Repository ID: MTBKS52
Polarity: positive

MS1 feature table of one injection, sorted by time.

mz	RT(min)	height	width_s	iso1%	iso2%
579.555	16.72	4.4e1	6	-	-
625.647	16.72	2.4e1	5	-	-
546.495	16.72	2.3e1	10	-	-
663.652	16.72	2.3e1	6	-	-
656.613	16.72	2.2e1	7	-	-
559.508	16.72	2.0e1	8	-	-
129.988	16.72	1.4e1	3	-	-
555.462	16.72	1.2e1	4	-	-
136.024	16.73	2.9e1	18	-	-
617.565	16.73	3.4e1	7	-	-
522.507	16.73	2.4e1	4	-	-
552.550	16.74	5.0e1	18	-	-
577.549	16.74	3.5e1	3	-	-
534.518	16.74	3.2e1	5	-	-
688.663	16.74	2.5e1	10	-	-
671.632	16.74	1.8e1	6	-	-
565.550	16.75	3.5e1	5	-	-
546.507	16.75	2.9e1	10	-	-
619.604	16.75	2.7e1	4	-	-
561.521	16.75	2.6e1	8	-	-
583.605	16.75	1.6e1	4	-	-
636.642	16.76	5.3e1	7	-	-
662.659	16.76	4.8e1	13	-	-
622.641	16.76	4.8e1	3	-	-
576.550	16.76	4.2e1	6	-	-
621.613	16.76	3.8e1	6	-	-
588.554	16.76	3.3e1	8	-	-
112.091	16.76	2.2e1	9	-	-
629.564	16.76	2.1e1	6	-	-
103.961	16.76	1.7e1	12	-	-
626.672	16.76	1.7e1	5	-	-
102.128	16.77	4.1e1	5	-	-
551.527	16.77	3.1e1	5	-	-
182.193	16.77	3.0e1	11	-	-
591.555	16.77	2.8e1	6	-	-
510.509	16.77	2.8e1	14	-	-
171.151	16.77	2.0e1	4	-	-
157.091	16.77	1.0e1	10	-	-
646.631	16.78	4.7e1	7	-	-
678.693	16.78	3.2e1	12	-	-
600.538	16.78	3.0e1	6	-	-
554.564	16.79	3.3e1	4	-	-
510.500	16.79	2.9e1	7	-	-
611.627	16.79	2.4e1	7	-	-
507.454	16.79	1.9e1	3	-	-
530.478	16.79	1.4e1	5	-	-
158.969	16.79	1.1e1	6	-	-
124.091	16.79	9.3e0	9	-	-
676.678	16.79	2.7e1	4	-	-
726.666	16.79	1.3e1	5	-	-
493.464	16.79	1.0e1	6	-	-
639.676	16.80	1.5e1	5	-	-
602.566	16.81	4.3e1	9	-	-
632.618	16.81	3.9e1	3	-	-
674.664	16.81	3.0e1	5	-	-
661.664	16.81	2.1e1	4	-	-
566.569	16.82	4.5e1	4	-	-
610.629	16.82	4.4e1	4	-	-
505.437	16.82	1.3e1	5	-	-
580.580	16.83	5.5e1	12	-	-
567.562	16.83	3.0e1	3	-	-
563.527	16.83	2.7e1	6	-	-
717.679	16.83	2.1e1	3	-	-
489.418	16.83	1.3e1	5	-	-
1077.902	16.83	1.2e1	3	-	-
479.433	16.83	1.1e1	3	-	-
158.962	16.83	1.0e1	4	-	-
596.605	16.84	5.0e1	3	-	-
648.648	16.84	4.1e1	3	-	-
589.552	16.84	3.6e1	7	-	-
536.524	16.84	3.6e1	7	-	-
644.617	16.84	3.5e1	5	-	-
521.495	16.84	2.3e1	6	-	-
533.485	16.84	2.1e1	5	-	-
702.688	16.84	2.1e1	2	-	-
650.650	16.84	4.6e1	11	-	-
562.535	16.84	4.2e1	13	-	-
338.344	16.84	3.8e1	9	-	-
273.175	16.84	3.2e1	5	-	-
642.605	16.84	2.9e1	10	-	-
528.548	16.84	2.0e1	6	-	-
535.509	16.84	1.9e1	4	-	-
519.466	16.84	1.8e1	4	-	-
449.388	16.84	1.6e1	5	-	-
590.563	16.85	5.2e1	6	-	-
582.595	16.85	4.3e1	3	-	-
522.514	16.85	3.7e1	4	-	-
605.588	16.85	3.4e1	10	-	-
561.509	16.85	2.7e1	5	-	-
537.510	16.85	2.5e1	3	-	-
129.995	16.85	1.3e1	5	-	-
552.557	16.86	4.7e1	3	-	-
621.594	16.86	3.5e1	5	-	-
690.694	16.86	3.3e1	7	-	-
146.984	16.86	2.9e1	7	-	-
392.300	16.86	2.6e1	4	-	-
613.556	16.86	2.0e1	4	-	-
711.671	16.86	1.1e1	4	-	-
592.582	16.87	4.9e1	6	-	-
580.592	16.87	3.9e1	4	-	-
688.689	16.87	2.7e1	10	-	-
535.500	16.87	2.4e1	3	-	-
480.456	16.87	1.4e1	8	-	-
229.149	16.87	1.3e1	8	-	-
393.299	16.88	3.4e1	6	-	-
585.507	16.88	1.7e1	5	-	-
732.732	16.88	1.4e1	5	-	-
147.936	16.88	1.1e1	7	-	-
624.648	16.89	4.4e1	3	-	-
540.556	16.89	3.7e1	6	-	-
549.522	16.89	3.1e1	6	-	-
656.610	16.89	3.1e1	7	-	-
631.605	16.89	2.7e1	6	-	-
670.642	16.89	2.4e1	5	-	-
590.569	16.90	5.4e1	4	-	-
576.557	16.90	4.3e1	8	-	-
610.619	16.90	4.1e1	10	-	-
581.581	16.90	3.4e1	5	-	-
588.545	16.90	3.2e1	7	-	-
652.654	16.90	2.7e1	6	-	-
600.545	16.90	2.6e1	7	-	-
629.583	16.90	2.5e1	5	-	-
714.685	16.90	2.3e1	6	-	-
526.431	16.90	1.9e1	4	-	-
570.600	16.90	1.9e1	9	-	-
601.544	16.90	2.8e1	11	-	-
748.763	16.90	1.9e1	4	-	-
671.629	16.90	1.6e1	5	-	-
552.547	16.91	4.6e1	6	-	-
576.550	16.91	4.6e1	5	-	-
638.651	16.91	4.0e1	7	-	-
674.666	16.91	3.1e1	6	-	-
672.643	16.91	2.9e1	10	-	-
659.614	16.91	2.7e1	4	-	-
599.528	16.91	2.4e1	8	-	-
665.676	16.91	2.3e1	5	-	-
491.426	16.91	1.1e1	6	-	-
482.483	16.91	1.1e1	4	-	-
568.578	16.92	4.7e1	11	41	-
538.536	16.92	3.9e1	10	-	-
560.519	16.92	2.9e1	5	-	-
520.494	16.92	2.5e1	5	-	-
670.630	16.92	2.2e1	6	-	-
265.967	16.92	1.6e1	5	-	-
683.629	16.92	1.5e1	3	-	-
506.475	16.92	1.5e1	7	-	-
105.958	16.92	1.3e1	11	-	-
592.590	16.93	4.8e1	6	-	-
593.582	16.93	3.4e1	4	-	-
631.589	16.93	2.7e1	5	-	-
686.650	16.93	2.5e1	5	-	-
640.678	16.93	1.8e1	7	-	-
655.603	16.93	1.7e1	6	-	-
510.506	16.93	1.7e1	3	-	-
598.542	16.93	1.7e1	4	-	-
580.583	16.94	5.8e1	6	-	-
604.577	16.94	5.3e1	16	-	-
564.556	16.94	5.2e1	10	-	-
602.562	16.94	3.7e1	6	-	-
692.702	16.94	3.1e1	4	-	-
575.534	16.94	2.9e1	4	-	-
583.601	16.94	2.0e1	6	-	-
149.027	16.94	1.8e1	5	-	-
492.451	16.94	1.3e1	3	-	-
506.467	16.94	1.2e1	4	-	-
575.396	16.94	1.2e1	5	-	-
443.346	16.95	1.7e1	5	-	-
112.087	16.95	1.5e1	5	-	-
614.545	16.95	2.8e1	5	-	-
637.635	16.95	2.5e1	6	-	-
600.530	16.95	1.8e1	3	-	-
653.666	16.95	1.5e1	4	-	-
550.541	16.96	3.8e1	5	-	-
487.376	16.97	1.9e1	4	-	-
682.606	16.97	1.9e1	5	-	-
706.720	16.97	1.6e1	5	-	-
651.674	16.98	2.2e1	5	-	-
109.102	16.98	1.6e1	4	-	-
336.334	16.99	3.6e1	2	-	-
679.671	16.99	2.9e1	5	-	-
1077.906	16.99	1.7e1	5	-	-
227.189	16.99	1.6e1	4	-	-
649.667	17.00	6.0e1	3	-	-
698.665	17.00	5.6e1	4	-	-
268.273	17.00	5.0e1	4	-	-
211.174	17.00	3.9e1	5	-	-
242.217	17.00	3.8e1	3	-	-
240.239	17.00	3.5e1	4	-	-
352.323	17.00	1.4e1	8	-	-
192.137	17.00	1.3e1	4	-	-
384.355	17.01	4.7e1	4	-	-
249.177	17.01	3.5e1	5	-	-
175.152	17.01	3.1e1	4	-	-
198.189	17.01	3.0e1	3	-	-
653.578	17.01	1.2e1	4	-	-
559.500	17.01	2.1e1	3	-	-
532.495	17.01	1.3e1	5	-	-
193.161	17.02	5.2e1	5	-	-
173.137	17.02	2.1e1	6	-	-
512.531	17.03	2.0e1	9	-	-
556.580	17.03	2.0e1	4	-	-
668.687	17.03	1.8e1	5	-	-
561.506	17.04	2.3e1	6	-	-
569.590	17.04	1.9e1	5	-	-
730.728	17.04	1.4e1	6	-	-
581.591	17.05	3.6e1	2	-	-
652.677	17.05	3.4e1	4	-	-
591.562	17.05	3.2e1	5	-	-
537.514	17.05	2.5e1	3	-	-
531.441	17.05	2.2e1	3	-	-
710.691	17.05	1.7e1	4	-	-
569.491	17.05	1.6e1	5	-	-
596.615	17.06	5.9e1	4	-	-
534.508	17.06	3.7e1	5	-	-
553.545	17.06	3.2e1	2	-	-
545.483	17.06	3.1e1	8	-	-
477.424	17.06	1.2e1	3	-	-
548.521	17.06	3.9e1	5	-	-
602.568	17.06	3.8e1	5	-	-
630.609	17.06	3.3e1	3	-	-
560.513	17.06	3.2e1	4	-	-
571.472	17.06	2.3e1	5	-	-
716.706	17.06	2.3e1	4	-	-
705.710	17.06	1.8e1	5	-	-
536.523	17.07	3.9e1	5	-	-
273.178	17.07	3.2e1	6	-	-
619.589	17.07	2.9e1	8	-	-
494.466	17.07	2.8e1	6	-	-
521.478	17.07	2.5e1	5	-	-
226.955	17.07	2.1e1	5	-	-
655.585	17.07	2.0e1	9	-	-
735.737	17.07	1.6e1	4	-	-
111.023	17.07	1.1e1	3	-	-
563.540	17.08	3.4e1	4	-	-
597.619	17.08	3.1e1	7	-	-
663.670	17.08	3.1e1	5	-	-
726.668	17.08	1.9e1	6	-	-
149.029	17.08	1.7e1	7	-	-
527.546	17.08	1.4e1	7	-	-
616.583	17.09	5.0e1	7	-	-
619.599	17.09	4.9e1	6	-	-
538.539	17.09	4.8e1	7	-	-
581.580	17.09	4.5e1	4	-	-
643.582	17.09	3.1e1	5	-	-
607.601	17.10	5.4e1	3	-	-
660.645	17.10	5.3e1	7	-	-
522.506	17.10	4.5e1	6	-	-
706.704	17.10	3.9e1	4	57	-
603.570	17.10	3.8e1	7	-	-
702.693	17.10	3.6e1	10	-	-
573.516	17.10	2.9e1	3	-	-
605.578	17.11	5.1e1	6	-	-
547.510	17.11	2.6e1	7	-	-
557.476	17.11	2.6e1	10	-	-
498.503	17.11	2.5e1	8	-	-
543.466	17.11	1.9e1	5	-	-
715.694	17.11	1.5e1	5	-	-
755.726	17.11	1.3e1	7	-	-
576.555	17.12	6.1e1	6	-	-
630.597	17.12	5.6e1	16	-	-
579.569	17.12	4.3e1	13	-	-
645.619	17.12	3.2e1	4	-	-
682.648	17.12	2.9e1	3	-	-
613.548	17.12	2.8e1	6	-	-
518.471	17.12	1.9e1	7	-	-
111.020	17.12	1.4e1	4	-	-
1055.926	17.12	1.3e1	5	-	-
124.086	17.12	1.2e1	6	-	-
105.960	17.12	1.1e1	5	-	-
676.663	17.12	4.8e1	4	-	-
690.680	17.12	4.7e1	6	-	-
561.518	17.12	3.7e1	3	-	-
521.492	17.12	3.6e1	5	-	-
661.644	17.12	3.4e1	5	-	-
687.675	17.12	3.0e1	6	-	-
484.498	17.12	1.4e1	4	-	-
610.633	17.13	5.4e1	4	58	-
577.547	17.13	5.1e1	8	-	-
103.958	17.13	2.9e1	20	-	-
217.112	17.13	2.3e1	6	-	-
519.473	17.13	2.3e1	2	-	-
710.669	17.13	2.0e1	4	-	-
215.128	17.13	1.9e1	7	-	-
628.582	17.14	4.2e1	6	-	-
631.593	17.14	3.9e1	4	-	-
560.517	17.14	3.8e1	3	-	-
265.970	17.14	2.6e1	8	-	-
766.555	17.14	2.3e1	5	-	-
695.500	17.15	5.2e1	5	-	-
567.570	17.15	4.5e1	10	-	-
656.615	17.15	4.1e1	8	-	-
537.508	17.15	3.5e1	5	-	-
718.718	17.15	3.3e1	3	-	-
553.557	17.15	3.1e1	4	-	-
659.639	17.15	2.8e1	7	-	-
509.484	17.15	2.4e1	10	-	-
1077.899	17.15	1.4e1	5	-	-
513.527	17.15	1.2e1	6	-	-
650.651	17.16	5.9e1	4	-	-
540.549	17.16	4.9e1	7	-	-
146.984	17.16	4.4e1	15	-	-
589.552	17.16	4.1e1	5	-	-
526.535	17.16	4.0e1	6	-	-
643.606	17.16	2.9e1	4	-	-
443.346	17.16	2.4e1	3	-	-
517.458	17.17	1.9e1	5	-	-
664.675	17.17	5.9e1	5	-	-
576.545	17.17	5.6e1	7	-	-
674.656	17.17	5.5e1	13	-	-
676.682	17.17	5.1e1	10	-	-
524.524	17.17	4.8e1	3	-	-
551.532	17.17	4.8e1	11	-	-
737.549	17.17	1.8e1	6	-	-
420.328	17.17	1.6e1	6	-	-
626.623	17.18	4.2e1	4	-	-
587.529	17.18	3.4e1	5	-	-
573.511	17.18	3.4e1	10	-	-
679.698	17.18	3.0e1	5	-	-
511.507	17.18	2.5e1	4	-	-
721.738	17.18	1.4e1	4	-	-
554.570	17.19	5.8e1	16	-	-
602.563	17.19	5.6e1	8	-	-
102.129	17.19	4.6e1	26	-	-
615.558	17.19	3.6e1	7	-	-
510.494	17.19	3.4e1	3	-	-
586.535	17.19	3.3e1	5	-	-
698.241	17.19	1.9e1	6	-	-
481.462	17.19	1.6e1	7	-	-
621.618	17.20	6.1e1	4	-	-
660.633	17.20	5.8e1	7	-	-
609.613	17.20	4.6e1	13	-	-
548.519	17.20	4.5e1	7	-	-
642.605	17.20	4.3e1	12	-	-
638.656	17.20	4.1e1	6	-	-
545.485	17.20	3.3e1	3	-	-
687.642	17.20	2.9e1	5	-	-
441.304	17.20	2.9e1	7	-	-
421.343	17.20	2.3e1	7	-	-
468.439	17.20	1.3e1	4	-	-
644.604	17.21	5.1e1	4	-	-
581.584	17.21	4.9e1	6	-	-
493.456	17.21	2.1e1	5	-	-
538.532	17.22	6.1e1	12	-	-
635.623	17.22	5.3e1	16	-	-
658.613	17.22	5.0e1	4	-	-
521.492	17.22	3.6e1	4	-	-
487.385	17.22	3.5e1	4	-	-
526.530	17.22	3.5e1	5	-	-
560.514	17.22	3.5e1	4	-	-
559.503	17.22	3.4e1	11	-	-
512.514	17.22	3.3e1	7	-	-
707.685	17.22	1.7e1	3	-	-
574.542	17.23	5.2e1	6	-	-
579.560	17.23	4.7e1	7	-	-
652.672	17.23	4.5e1	15	-	-
549.514	17.23	4.0e1	4	-	-
666.689	17.23	3.9e1	7	-	-
546.487	17.23	3.3e1	3	-	-
671.624	17.23	3.0e1	5	-	-
500.535	17.23	1.9e1	6	-	-
436.404	17.23	1.3e1	6	-	-
616.575	17.23	6.1e1	13	-	-
563.533	17.23	4.3e1	2	-	-
659.618	17.23	3.7e1	8	-	-
585.505	17.23	3.0e1	4	-	-
667.703	17.23	2.3e1	2	-	-
493.448	17.23	1.9e1	3	-	-
688.670	17.24	4.9e1	4	-	-
553.549	17.24	4.3e1	7	-	-
628.582	17.24	3.9e1	8	-	-
571.498	17.24	3.0e1	7	-	-
570.595	17.24	2.9e1	4	-	-
265.968	17.24	2.5e1	4	-	-
102.091	17.24	2.3e1	7	-	-
557.476	17.24	2.1e1	4	-	-
1078.880	17.24	1.4e1	4	-	-
530.473	17.24	1.4e1	6	-	-
536.515	17.25	5.1e1	14	-	-
623.631	17.25	4.8e1	5	-	-
547.501	17.25	4.1e1	16	-	-
704.690	17.25	4.1e1	9	-	-
534.496	17.25	3.8e1	9	-	-
561.510	17.25	3.3e1	6	-	-
558.507	17.25	2.5e1	5	-	-
158.966	17.25	2.5e1	15	-	-
526.432	17.25	2.4e1	10	-	-
215.126	17.25	1.6e1	4	-	-
229.145	17.25	1.4e1	10	-	-
535.500	17.26	3.8e1	2	-	-
597.609	17.26	3.5e1	5	-	-
226.960	17.26	3.4e1	9	-	-
684.640	17.26	3.2e1	12	-	-
484.494	17.26	2.0e1	5	-	-
504.461	17.26	1.7e1	5	-	-
713.657	17.26	1.5e1	3	-	-
648.651	17.27	6.1e1	5	-	-
595.599	17.27	4.8e1	9	-	-
505.449	17.27	2.6e1	4	-	-
112.090	17.27	2.4e1	18	-	-
129.992	17.27	2.0e1	16	-	-
